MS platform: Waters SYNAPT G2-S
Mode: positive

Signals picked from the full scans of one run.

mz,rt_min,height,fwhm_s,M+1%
350.254,11.07,3.6e2,9,-
665.512,11.09,1.1e3,11,-
728.604,11.09,5.3e2,18,61
818.678,11.09,4.5e2,10,-
577.434,11.09,4.1e2,10,-
870.697,11.09,3.7e2,22,-
771.556,11.09,3.6e2,26,-
486.305,11.10,1.3e3,16,-
462.290,11.10,6.8e2,163,-
915.677,11.10,5.4e2,25,-
724.609,11.10,4.4e2,39,-
481.471,11.10,4.2e2,10,-
788.584,11.10,4.1e2,18,-
740.640,11.10,3.6e2,14,-
719.520,11.12,1.1e3,41,-
698.589,11.14,5.2e2,40,70
684.203,11.14,3.7e2,29,-
395.203,11.15,5.1e2,9,-
523.340,11.15,4.9e2,4,-
512.374,11.15,4.7e2,12,-
747.584,11.15,4.7e2,21,-
761.564,11.15,3.9e2,30,-
485.302,11.17,4.1e3,16,-
752.587,11.17,2.7e3,4,54
577.332,11.17,6.6e2,8,-
826.616,11.17,5.8e2,23,-
720.517,11.17,5.4e2,9,-
869.700,11.17,5.3e2,38,-
439.193,11.17,5.2e2,73,-
727.540,11.17,4.6e2,9,-
447.347,11.17,4.5e2,19,-
761.608,11.17,3.8e2,14,-
469.328,11.19,3.6e3,17,28
782.729,11.19,4.9e2,7,-
792.588,11.19,4.5e2,23,-
871.744,11.19,3.7e2,35,-
638.482,11.21,6.7e2,31,-
870.643,11.21,5.7e2,20,-
280.096,11.21,5.6e2,49,-
512.415,11.21,5.3e2,34,-
761.578,11.21,4.4e2,7,-
664.511,11.22,4.6e2,13,-
919.711,11.22,4.6e2,13,-
745.525,11.22,4.5e2,10,-
144.982,11.22,4.4e2,53,-
898.769,11.22,3.8e2,16,-
780.586,11.22,3.6e2,15,-
436.036,11.24,4.4e2,47,-
606.473,11.24,4.0e2,35,-
690.526,11.24,3.7e2,8,-
363.309,11.24,3.7e2,16,-
708.561,11.26,3.0e3,7,52
703.547,11.26,7.0e2,16,-
745.595,11.26,3.6e2,26,-
710.590,11.26,3.6e2,26,-
448.376,11.27,1.5e3,6,-
464.350,11.27,8.8e2,6,-
559.515,11.27,6.8e2,7,-
537.535,11.27,5.7e2,8,-
575.492,11.27,4.1e2,8,-
721.519,11.27,3.9e2,22,-
377.325,11.27,3.7e2,13,-
580.517,11.29,5.3e2,13,-
788.894,11.29,4.2e2,8,-
843.681,11.32,7.9e2,70,-
820.735,11.32,7.0e2,12,-
818.669,11.32,6.6e2,71,32
898.779,11.32,6.5e2,15,-
790.591,11.32,5.8e2,13,-
822.761,11.32,5.3e2,9,-
580.511,11.32,4.5e2,7,-
795.728,11.32,4.1e2,11,-
762.571,11.32,4.0e2,31,-
494.351,11.32,4.0e2,10,-
537.393,11.32,3.9e2,5,-
729.561,11.32,3.8e2,11,-
189.113,11.32,3.5e2,14,-
920.718,11.32,3.5e2,8,-
782.597,11.34,1.0e3,68,-
789.630,11.34,6.9e2,19,-
605.475,11.34,6.1e2,14,-
855.681,11.34,5.5e2,22,-
622.452,11.34,4.6e2,19,49
734.537,11.34,4.6e2,20,-
760.225,11.34,4.2e2,7,-
733.510,11.34,4.1e2,18,-
693.529,11.35,2.4e3,10,51
815.658,11.35,6.8e2,5,-
801.690,11.35,5.2e2,21,70
600.518,11.35,4.5e2,14,-
339.053,11.35,3.8e2,21,-
670.560,11.35,3.7e2,26,-
658.509,11.37,4.0e2,32,-
777.535,11.37,3.8e2,20,-
593.416,11.39,7.5e3,8,32
577.443,11.39,3.7e3,8,29
572.487,11.39,2.6e3,8,40
664.533,11.39,2.4e3,4,-
383.315,11.39,1.7e3,9,25
621.449,11.39,9.3e2,20,-
